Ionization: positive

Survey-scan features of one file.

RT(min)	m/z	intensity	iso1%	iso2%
4.84	239.966	7.7e3	-	-
4.86	232.927	6.5e3	-	-
4.86	309.131	1.6e4	14	-
4.86	255.942	1.1e4	-	-
4.86	365.277	5.5e3	-	-
4.87	475.238	7.8e3	23	-
4.87	123.040	1.2e4	-	-
4.90	299.183	3.1e4	14	-
4.91	128.951	1.4e4	-	-
4.91	414.300	6.5e3	-	-
4.93	230.246	4.5e4	16	-
4.93	408.395	8.0e3	27	-
4.93	288.287	6.2e3	-	-
4.94	272.933	8.6e3	-	-
4.94	239.966	7.8e3	-	-
4.95	142.976	3.3e4	-	-
4.96	255.945	1.1e4	-	-
4.98	616.175	1.2e4	39	11
4.98	288.291	1.1e4	17	-
4.98	245.077	5.8e3	-	-
5.01	88.953	2.3e4	-	-
5.01	362.891	2.1e4	-	-
5.01	198.939	1.3e4	9	13
5.01	231.908	8.8e3	-	-
5.01	101.950	8.6e3	-	-
5.01	100.111	5.8e3	-	-
5.02	167.012	1.6e4	-	-
5.02	414.299	1.4e4	23	-
5.02	184.002	1.2e4	-	-
5.02	158.960	9.7e3	-	-
5.02	214.089	4.4e4	-	-
5.03	272.257	8.5e3	-	-
5.03	254.246	5.5e3	-	-
5.05	239.969	8.1e3	-	-
5.09	288.291	4.0e4	17	-
5.09	375.216	8.3e3	24	-
5.10	255.942	1.1e4	-	-
5.10	244.261	5.5e3	-	-
5.10	218.151	5.5e3	-	-
5.11	535.205	2.7e4	22	105
5.11	318.105	1.2e4	16	47
5.11	185.114	6.6e3	-	-
5.12	112.978	1.4e4	-	-
5.14	254.249	3.9e4	16	-
5.15	214.252	5.4e4	-	-
5.16	348.990	7.2e3	-	-
5.16	350.987	7.1e3	-	-
5.19	239.966	7.9e3	-	-
5.19	256.299	7.4e3	-	-
5.20	410.409	1.3e4	26	-
5.20	375.213	1.6e4	17	-
5.21	407.239	1.5e4	21	-
5.21	272.936	7.8e3	-	-
5.21	228.267	5.6e3	-	-
5.23	344.280	6.6e3	20	-
5.24	255.945	1.1e4	-	-
5.27	238.216	5.7e3	-	-
5.28	839.661	7.8e3	-	-
5.28	839.259	7.8e3	21	-
5.28	839.459	8.4e3	-	-
5.28	847.051	5.7e3	21	-
5.32	298.274	4.9e4	17	-
5.32	320.256	2.3e4	17	-
5.32	174.127	2.2e4	13	-
5.32	250.252	5.9e3	-	-
5.32	262.252	5.9e3	-	-
5.33	387.321	4.4e4	18	-
5.34	324.236	1.3e4	21	-
5.35	272.933	8.3e3	-	-
5.39	110.008	1.5e4	-	-
5.40	255.942	1.0e4	-	-
5.41	453.167	6.2e3	28	-
5.42	437.193	2.1e4	23	5
5.42	415.210	7.9e3	30	-
5.43	268.264	3.1e4	17	-
5.43	429.369	2.0e4	24	-
5.44	346.199	1.8e4	17	-
5.45	238.112	2.9e4	23	-
5.45	307.127	7.4e3	19	-
5.45	482.322	6.9e3	-	-
5.45	459.465	3.6e4	4	-
5.45	238.109	2.8e4	24	-
5.45	325.138	8.9e3	19	-
5.45	159.077	8.2e3	-	-
5.49	370.294	8.1e3	-	-
5.49	231.907	5.8e3	-	-
5.49	337.233	8.5e3	-	-
5.50	302.305	3.5e4	18	-
5.50	468.308	2.4e4	20	-
5.50	253.633	5.6e3	-	-
5.51	457.230	1.1e4	-	-
5.51	279.097	4.7e4	11	-
5.51	298.046	3.1e4	-	-
5.51	188.918	8.6e3	-	-
5.51	151.035	8.0e3	-	-
5.51	231.911	7.8e3	-	-
5.51	177.103	6.1e3	-	-
5.51	273.955	5.6e3	-	-
5.52	81.520	2.3e4	-	-
5.52	399.216	6.7e3	-	-
5.52	539.208	1.2e4	25	-
5.52	391.245	8.6e3	24	-
5.54	272.200	1.8e4	19	-
5.54	318.300	7.8e3	21	-
5.54	531.264	6.5e3	27	-
5.55	459.379	7.0e3	25	-
5.57	255.942	1.0e4	-	-
5.57	359.219	1.0e4	19	-
5.58	335.220	7.8e3	23	-
5.59	455.383	8.1e3	25	-
5.59	255.945	1.2e4	-	-
5.60	426.259	1.4e4	21	-
5.62	382.316	1.4e4	23	5
5.62	175.132	7.8e3	-	-
5.63	490.291	2.9e4	21	-
5.63	552.260	1.5e4	30	-
5.63	468.527	1.5e4	-	-
5.63	282.277	1.3e4	16	-
5.63	262.637	9.9e3	-	-
5.63	295.608	9.3e3	-	-
5.63	149.059	6.7e3	-	-
5.64	263.201	2.8e4	16	-
5.65	61.008	7.4e3	-	-
5.66	452.274	6.1e3	22	-
5.67	500.275	9.2e3	-	-
5.68	272.936	6.7e3	-	-
5.69	494.323	4.1e4	-	-
5.69	228.270	3.8e4	15	-
5.69	542.325	1.4e4	27	9
5.69	231.907	5.5e3	-	-
5.69	266.638	1.1e4	-	-
5.70	228.267	3.7e4	15	-
5.70	263.201	6.2e3	-	-
5.70	711.459	5.5e3	44	17
5.72	282.583	5.2e4	24	-
5.72	252.269	5.0e4	18	-
5.72	264.268	3.9e4	-	-
5.72	266.284	3.2e4	21	-
5.72	306.296	1.1e4	18	-
5.72	384.240	1.4e4	25	-
5.72	265.263	8.6e3	-	-
5.74	518.324	7.3e3	25	-
5.74	149.059	1.2e4	-	-
5.75	416.336	3.4e4	22	-
5.77	311.258	6.8e3	18	-
5.78	242.285	4.0e4	17	-
5.78	410.265	1.3e4	25	-
5.78	374.317	1.1e4	26	-
5.78	447.179	1.1e4	22	-
5.78	474.260	8.0e3	25	-
5.78	434.266	6.9e3	27	-
5.79	447.184	1.0e4	23	-
5.79	284.295	9.1e3	17	-
5.79	490.222	7.7e3	30	-
5.79	279.096	8.6e3	-	-
5.80	267.139	2.5e4	-	-
5.80	516.307	5.3e4	21	-
5.80	494.553	3.1e4	5	-
5.80	258.650	9.2e3	39	-
5.80	595.267	7.2e3	24	-
5.81	578.275	2.1e4	31	7
5.81	308.617	1.1e4	34	-
5.81	275.644	7.0e3	-	-
5.82	258.278	4.2e4	16	-
5.82	304.300	1.2e4	-	-
5.83	255.193	2.4e4	-	-
5.83	482.324	1.8e4	22	-
5.84	300.221	1.3e4	-	-
5.84	255.942	8.8e3	-	-
5.84	322.292	6.1e3	26	-
5.85	277.236	8.7e3	16	-
5.85	322.296	5.9e3	27	-
5.85	339.250	5.7e3	22	-
5.86	343.245	2.2e4	17	5
5.86	527.131	7.5e3	27	12
5.86	284.295	1.5e4	18	-
5.86	511.158	1.5e4	23	5
5.86	321.261	1.2e4	-	-
5.87	302.306	5.3e4	17	-
5.88	266.638	4.0e4	-	-
5.88	279.233	3.1e4	15	-
5.88	478.294	1.4e4	26	8
5.88	526.294	1.3e4	-	-
5.88	415.352	1.1e4	27	-
5.88	337.272	8.6e3	26	-
5.90	391.244	2.0e4	22	6
5.91	502.294	3.3e4	20	-
5.91	568.338	1.4e4	27	7
5.91	361.274	1.3e4	25	-
5.91	604.293	5.7e3	34	-
5.91	279.650	3.1e4	6	-
5.91	542.322	1.5e4	27	-
5.92	279.647	2.9e4	7	-
5.92	359.219	7.0e3	27	-
5.92	544.338	4.9e4	21	5
5.92	291.646	1.3e4	33	-
5.93	442.352	2.3e4	23	5
5.93	440.276	9.0e3	25	-
5.94	239.966	6.6e3	-	-
5.94	255.945	9.0e3	-	-
5.96	566.276	8.6e3	28	-
5.96	269.647	5.7e3	-	-
5.96	260.641	3.5e4	28	-
5.96	301.216	1.6e4	27	-
5.97	504.308	2.0e4	24	-
5.97	521.198	8.5e3	-	-
5.97	282.625	7.4e3	-	-
5.97	564.242	5.7e3	28	-
5.97	504.302	1.9e4	26	-
5.97	503.186	1.2e4	25	-
5.97	548.273	8.6e3	30	-
5.98	398.325	3.2e4	23	7
5.98	570.280	6.8e3	29	-
5.99	303.648	4.2e4	6	-
5.99	590.321	3.2e4	27	-
5.99	516.240	1.1e4	22	-
5.99	540.239	9.2e3	-	-
5.99	350.317	9.1e3	21	-
6.00	473.196	2.0e4	-	-
6.00	479.186	1.9e4	21	-
6.00	497.198	1.6e4	24	-
6.00	500.271	1.6e4	24	-
6.00	258.623	1.5e4	-	-
6.00	524.274	1.4e4	-	-
6.00	337.273	1.3e4	23	-
6.00	457.400	9.3e3	32	-
6.00	460.281	8.9e3	30	-
6.00	484.281	7.3e3	-	-
6.00	455.186	6.4e3	-	-
6.01	361.273	1.1e4	25	-
6.01	541.242	3.3e4	-	-
6.01	298.046	3.1e4	-	-
6.01	316.058	1.2e4	-	-
6.01	101.950	1.1e4	-	-
6.01	318.878	1.0e4	-	-
6.02	603.292	2.8e4	-	-
6.02	659.249	1.5e4	27	7
6.02	643.281	1.5e4	34	36
6.02	530.288	5.9e3	66	-
6.02	520.752	3.0e4	-	-
6.02	292.150	2.0e4	22	-
6.02	539.314	1.9e4	59	-
6.02	621.287	1.8e4	-	-
6.02	558.294	1.8e4	26	-
6.02	330.127	1.8e4	-	-
6.02	459.355	1.6e4	-	-
6.02	627.294	1.4e4	-	-
6.02	483.248	1.4e4	-	-
6.02	628.294	1.4e4	26	-
6.02	544.578	1.3e4	-	-
6.02	520.869	1.3e4	-	-
6.02	542.558	1.2e4	-	-
6.02	551.312	1.1e4	60	-
6.02	313.634	9.4e3	40	-
6.02	588.314	5.9e3	34	-
6.03	271.660	2.8e4	37	-
6.03	321.623	2.2e4	-	-
6.03	322.129	8.9e3	36	-
6.03	330.624	6.7e3	31	-
6.03	283.657	6.4e3	-	-
6.03	333.624	5.6e3	41	-
6.04	436.282	1.6e4	20	6
6.05	472.341	6.8e3	27	-
6.08	255.945	9.2e3	-	-
6.09	330.336	1.1e4	20	-
6.09	303.231	2.7e4	19	-
6.10	448.341	4.3e4	26	4
6.10	616.345	9.4e3	35	-
6.10	386.325	6.8e3	22	-
6.10	239.966	6.8e3	-	-
6.11	466.293	1.2e4	22	-
6.12	115.962	6.1e3	-	-
6.12	235.169	2.0e4	18	-
6.13	273.646	1.3e4	32	-
6.13	528.309	2.5e4	25	-
6.14	286.310	1.2e4	-	-
6.14	530.321	1.0e4	24	-
6.14	376.332	8.4e3	-	-
6.15	246.623	2.4e4	-	-
6.15	476.274	1.8e4	22	-
6.15	492.240	1.2e4	20	-
6.15	319.223	1.2e4	17	-
6.15	449.197	1.2e4	18	-
6.15	570.353	3.5e4	29	-
6.15	546.355	1.3e4	-	-
6.15	571.355	9.9e3	-	-
6.15	304.655	8.7e3	36	-
6.15	452.276	5.6e3	-	-
6.16	335.189	1.1e4	-	-
6.16	317.178	9.0e3	-	-
6.16	592.339	8.8e3	32	-
6.16	494.293	8.3e3	53	-
6.16	358.205	6.5e3	-	-
6.17	462.298	5.1e4	21	-
6.17	295.193	8.0e3	17	-
6.17	502.342	6.3e3	-	-
6.17	184.074	5.4e4	-	-
6.17	515.312	4.8e4	49	-
6.17	496.745	4.5e4	-	-
6.17	518.555	3.7e4	3	-
6.17	534.295	3.6e4	22	9
6.17	309.625	3.1e4	27	-
6.17	496.859	2.6e4	42	-
6.17	240.099	2.6e4	-	-
6.17	603.298	2.5e4	-	-
6.17	478.326	2.2e4	21	-
6.17	597.282	2.1e4	30	6
6.17	459.247	2.1e4	21	-
6.17	336.221	1.8e4	-	-
6.17	301.635	1.2e4	-	-
6.17	406.757	1.1e4	39	-
6.17	564.313	1.0e4	33	-
6.17	259.658	7.8e3	39	-
6.17	507.325	6.5e3	73	-
6.17	497.972	5.6e3	-	-
6.18	268.660	2.0e4	29	-
6.18	276.654	1.9e4	-	-
6.20	341.205	6.8e3	-	-
6.21	141.000	1.0e4	-	-
6.22	332.331	9.0e3	24	-
6.22	255.945	7.2e3	-	-
6.22	239.966	6.1e3	-	-
6.23	337.272	5.7e3	22	-
6.23	184.003	7.6e3	-	-
6.24	124.086	2.9e4	-	-
6.24	359.189	2.3e4	19	-
6.24	90.507	1.1e4	-	-
6.24	504.307	4.1e4	19	-
6.24	285.221	2.3e4	19	-
6.24	343.222	1.1e4	23	-
6.24	98.961	8.3e3	-	-
6.25	304.233	2.6e4	-	-
6.25	505.309	8.0e3	-	-
6.25	327.232	3.7e4	19	-
6.25	796.539	1.2e4	39	13
6.25	373.235	1.1e4	-	-
6.25	341.179	1.1e4	19	-
6.26	292.653	2.5e4	30	-
6.26	642.360	1.3e4	30	-
6.26	305.244	1.1e4	17	-
6.26	267.210	7.4e3	-	-
6.26	600.350	3.2e4	25	7
6.26	329.246	1.2e4	21	-
6.26	757.469	1.1e4	39	-
6.26	367.223	8.6e3	-	-
6.26	319.653	6.6e3	32	-
6.27	291.252	2.6e4	17	-
6.27	336.310	1.7e4	-	-
6.27	782.565	1.1e4	39	23
6.27	555.234	8.5e3	-	-
6.27	390.337	6.8e3	22	-
6.27	560.226	5.8e3	-	-
6.27	255.628	2.7e4	22	-
6.27	538.243	1.7e4	32	-
6.27	265.596	8.4e3	-	-
6.27	288.600	8.2e3	-	-
6.27	151.096	7.8e3	-	-
6.27	365.134	7.7e3	-	-
6.27	484.256	7.3e3	-	-
6.27	238.636	5.7e3	38	-
6.28	357.260	3.3e4	17	-
6.28	454.790	3.2e4	-	-
6.28	335.279	2.6e4	-	-
6.28	490.223	2.0e4	21	-
6.28	603.296	1.5e4	-	-
6.28	259.150	1.4e4	-	-
6.28	474.263	1.0e4	-	-
6.28	492.744	9.4e3	-	-
6.28	510.213	9.4e3	-	-
6.28	465.277	9.1e3	61	-
6.28	436.495	8.4e3	-	-
6.28	431.184	7.4e3	-	-
6.28	945.522	3.8e4	45	12
6.28	282.277	2.2e4	-	-
6.28	433.232	1.7e4	18	-
6.28	739.903	1.5e4	71	-
6.28	259.147	1.4e4	-	-
6.28	472.214	1.4e4	-	-
6.28	907.578	1.2e4	47	-
6.28	929.547	7.3e3	53	-
6.28	431.190	7.0e3	-	-
6.28	393.240	6.7e3	-	-
6.29	713.443	3.1e4	32	7
6.29	513.262	2.9e4	38	-
6.29	450.357	1.3e4	33	-
6.29	505.274	9.6e3	54	-
6.29	418.759	7.4e3	64	-
6.29	474.750	6.9e3	-	-
6.29	486.302	3.7e4	60	-
6.29	472.769	1.5e4	-	-
6.29	971.594	1.4e4	63	26
6.29	752.944	1.4e4	40	-
6.29	494.518	9.8e3	-	-
6.29	366.336	8.5e3	29	-
6.29	988.070	8.0e3	-	-
6.29	506.275	5.9e3	-	-
6.30	669.418	5.0e4	29	-
6.30	482.739	1.2e4	41	-
6.30	487.298	1.0e4	49	-
6.30	463.765	8.6e3	51	-
